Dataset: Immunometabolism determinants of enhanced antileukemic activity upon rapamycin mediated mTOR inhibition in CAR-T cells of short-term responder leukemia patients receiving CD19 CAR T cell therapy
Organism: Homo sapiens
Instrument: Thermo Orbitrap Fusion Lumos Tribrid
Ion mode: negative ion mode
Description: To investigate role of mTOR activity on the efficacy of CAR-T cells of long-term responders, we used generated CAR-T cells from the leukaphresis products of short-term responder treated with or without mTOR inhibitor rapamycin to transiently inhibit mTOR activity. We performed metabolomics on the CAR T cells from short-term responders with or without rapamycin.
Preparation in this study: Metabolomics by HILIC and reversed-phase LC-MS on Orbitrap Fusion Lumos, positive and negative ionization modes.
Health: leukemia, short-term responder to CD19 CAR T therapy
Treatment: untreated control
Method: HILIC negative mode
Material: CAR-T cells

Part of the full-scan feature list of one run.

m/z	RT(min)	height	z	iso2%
113.0214	12.38	4.1e5	-	-
75.0088	12.38	2.8e5	-	-
347.0400	12.38	2.6e5	1	-
87.0088	12.38	2.4e5	1	-
103.0038	12.38	1.4e5	-	-
79.9574	12.38	1.1e5	-	-
428.8475	12.38	9.2e4	-	-
630.8191	12.38	7.4e4	-	-
534.8052	12.38	6.7e4	-	-
445.0170	12.38	6.6e4	-	-
256.9100	12.38	5.6e4	-	-
266.9676	12.38	5.5e4	-	-
166.9937	12.38	5.1e4	-	-
439.0628	12.38	5.1e4	-	-
394.8465	12.38	4.6e4	-	-
269.2122	12.38	4.5e4	-	-
195.9920	12.38	4.4e4	-	-
132.0383	12.38	4.2e4	-	-
299.9426	12.38	4.2e4	-	-
236.9028	12.39	4.7e5	-	-
210.9625	12.39	4.4e5	-	-
133.0143	12.39	2.9e5	-	-
510.8593	12.39	2.8e5	-	-
115.0038	12.39	1.8e5	-	-
229.0119	12.39	1.8e5	-	-
198.9832	12.39	1.6e5	-	-
173.0093	12.39	1.6e5	-	-
159.9654	12.39	1.4e5	-	-
129.0194	12.39	1.4e5	-	-
85.0295	12.39	8.7e4	-	-
255.9130	12.39	7.4e4	-	-
316.9674	12.39	6.7e4	-	-
89.0213	12.39	6.7e4	-	-
326.9889	12.39	5.8e4	-	-
168.9814	12.39	5.6e4	-	-
120.9943	12.39	5.4e4	-	-
88.0484	12.39	4.8e4	-	-
147.0430	12.39	4.5e4	-	-
158.0096	12.39	4.2e4	-	-
176.0282	12.39	4.1e4	-	-
158.9255	12.40	5.4e5	-	-
88.9881	12.40	4.6e5	-	-
488.8776	12.40	3.5e5	-	-
186.9651	12.40	1.7e5	-	-
404.0537	12.40	1.5e5	-	-
197.8950	12.40	1.1e5	-	-
586.8552	12.40	1.1e5	-	-
298.8584	12.40	9.2e4	-	-
416.8469	12.40	7.4e4	-	-
392.9048	12.40	6.3e4	-	-
175.9466	12.40	5.9e4	-	-
211.9967	12.40	5.8e4	-	-
316.9098	12.40	5.4e4	-	-
526.8250	12.40	5.4e4	-	-
272.0889	12.40	5.0e4	-	-
112.0122	12.40	4.9e4	-	-
432.8569	12.40	4.7e4	-	-
312.9425	12.40	4.1e4	-	-
79.9633	12.41	4.1e4	-	-
85.0044	12.44	1.3e5	-	-
176.9271	12.44	1.1e5	-	-
176.9285	12.44	9.4e4	-	-
194.9571	12.45	2.2e5	-	-
80.9633	12.45	2.2e5	-	-
176.9451	12.45	1.3e5	-	-
96.9659	12.46	4.3e5	-	-
194.9625	12.46	5.3e4	-	-
96.9732	12.47	5.3e5	-	-
96.9662	12.47	3.6e5	-	-
241.0119	12.47	6.9e4	-	-
132.0302	12.51	2.0e5	-	-
176.9288	12.51	9.0e4	-	-
102.0099	12.53	9.7e4	-	-
93.0096	12.53	9.7e4	-	-
610.8006	12.55	2.1e5	-	-
316.8692	12.55	1.7e5	-	-
291.0836	12.55	7.1e4	-	-
416.8438	12.55	4.7e4	-	-
96.9736	12.56	3.6e5	-	-
304.0609	12.57	5.2e4	-	-
194.9382	12.58	2.9e5	-	-
210.9625	12.58	2.3e5	-	-
415.8463	12.58	7.1e4	-	-
279.0146	12.58	5.5e4	-	-
271.0461	12.58	4.8e4	-	-
248.9732	12.58	4.3e4	-	-
131.0347	12.58	4.3e4	-	-
88.9881	12.59	2.3e5	-	-
115.0037	12.59	1.7e5	-	-
608.8369	12.59	1.1e5	-	-
446.8205	12.59	9.8e4	-	-
376.9267	12.59	6.8e4	-	-
226.9868	12.59	5.3e4	-	-
260.9391	12.59	4.7e4	-	-
194.9671	12.59	4.1e4	-	-
155.0019	12.60	4.5e5	-	-
266.9677	12.60	2.1e5	-	-
436.8282	12.60	1.3e5	-	-
296.8949	12.60	1.1e5	-	-
534.8053	12.60	9.6e4	-	-
88.0405	12.60	7.5e4	-	-
432.8568	12.60	6.1e4	-	-
297.1532	12.60	5.7e4	-	-
316.9098	12.60	5.3e4	-	-
513.8234	12.60	4.5e4	-	-
75.0088	12.61	3.0e5	-	-
322.0447	12.61	1.9e5	-	-
123.9021	12.61	1.1e5	-	-
420.0218	12.61	5.2e4	-	-
624.8024	12.61	5.0e4	-	-
230.0071	12.61	4.6e4	-	-
336.8767	12.61	4.6e4	-	-
117.0194	12.62	1.7e5	-	-
114.0277	12.63	4.1e5	-	-
212.9711	12.63	1.5e5	-	-
312.9425	12.63	1.2e5	-	-
330.8799	12.63	5.5e4	-	-
225.0995	12.63	4.5e4	-	-
197.0490	12.64	3.7e5	-	-
75.0088	12.64	3.4e5	-	-
113.0214	12.64	3.4e5	-	-
194.9382	12.64	2.8e5	-	-
88.9881	12.64	2.5e5	-	-
330.8705	12.64	1.5e5	-	-
78.9618	12.64	1.4e5	-	-
173.0093	12.64	1.4e5	-	-
394.8466	12.64	1.2e5	-	-
72.9931	12.64	1.1e5	-	-
630.8187	12.64	8.3e4	-	-
159.9654	12.64	7.3e4	-	-
89.0213	12.64	6.7e4	-	-
114.0197	12.64	5.7e4	-	-
444.8202	12.64	4.9e4	-	-
414.8871	12.64	4.5e4	-	-
362.0510	12.65	5.6e5	1	-
115.0401	12.65	2.4e5	-	-
103.0038	12.65	1.3e5	-	-
158.0096	12.65	6.2e4	-	-
289.0679	12.66	2.1e5	1	-
271.0573	12.66	1.1e5	-	-
256.9177	12.66	4.5e4	-	-
532.8415	12.67	2.0e5	-	-
316.9675	12.67	1.4e5	-	-
428.8477	12.67	1.3e5	-	-
526.8249	12.67	1.0e5	-	-
166.9752	12.67	1.0e5	-	-
352.8905	12.67	7.0e4	-	-
348.8434	12.67	6.8e4	-	-
460.0279	12.67	5.8e4	-	-
387.0449	12.67	4.7e4	-	-
151.0551	12.67	4.6e4	-	-
114.0276	12.68	5.0e5	-	-
194.0387	12.68	4.9e5	-	-
287.9943	12.68	3.9e5	1	-
113.0214	12.68	3.5e5	-	-
88.9881	12.68	2.5e5	-	-
314.8804	12.68	2.4e5	-	-
129.0194	12.68	1.2e5	-	-
255.9129	12.68	1.2e5	-	-
177.0343	12.68	7.7e4	-	-
356.8619	12.68	7.6e4	-	-
296.8695	12.68	6.8e4	-	-
243.0098	12.68	6.4e4	-	-
158.9392	12.68	5.3e4	-	-
116.9830	12.68	4.9e4	-	-
274.8723	12.68	4.8e4	-	-
125.9001	12.68	4.5e4	-	-
175.9330	12.68	4.5e4	-	-
176.0282	12.68	4.5e4	-	-
338.9165	12.68	4.1e4	-	-
117.0194	12.69	2.8e5	-	-
232.9025	12.69	6.5e4	-	-
176.9265	12.69	5.6e4	-	-
540.0546	12.69	5.5e4	-	-
131.0350	12.70	7.0e4	-	-
434.8646	12.71	3.4e5	-	-
256.9100	12.71	7.2e4	-	-
274.1046	12.71	6.5e4	-	-
133.0143	12.72	2.6e5	-	-
252.9521	12.72	1.6e5	-	-
195.0553	12.72	1.4e5	-	-
356.9996	12.72	1.1e5	-	-
191.0301	12.72	1.1e5	-	-
179.0382	12.72	1.0e5	-	-
325.0350	12.72	8.2e4	-	-
276.8953	12.72	7.6e4	-	-
312.8600	12.72	6.8e4	-	-
554.8235	12.72	5.4e4	-	-
312.9190	12.72	5.1e4	-	-
194.9061	12.72	4.7e4	-	-
116.9286	12.73	2.0e5	-	-
318.8769	12.73	1.3e5	-	-
456.8466	12.73	1.0e5	-	-
85.0295	12.73	8.0e4	-	-
243.8636	12.73	5.2e4	-	-
195.0310	12.73	4.9e4	-	-
454.8390	12.73	4.2e4	-	-
72.9931	12.74	1.3e5	-	-
450.8300	12.74	7.3e4	-	-
212.9105	12.74	6.1e4	-	-
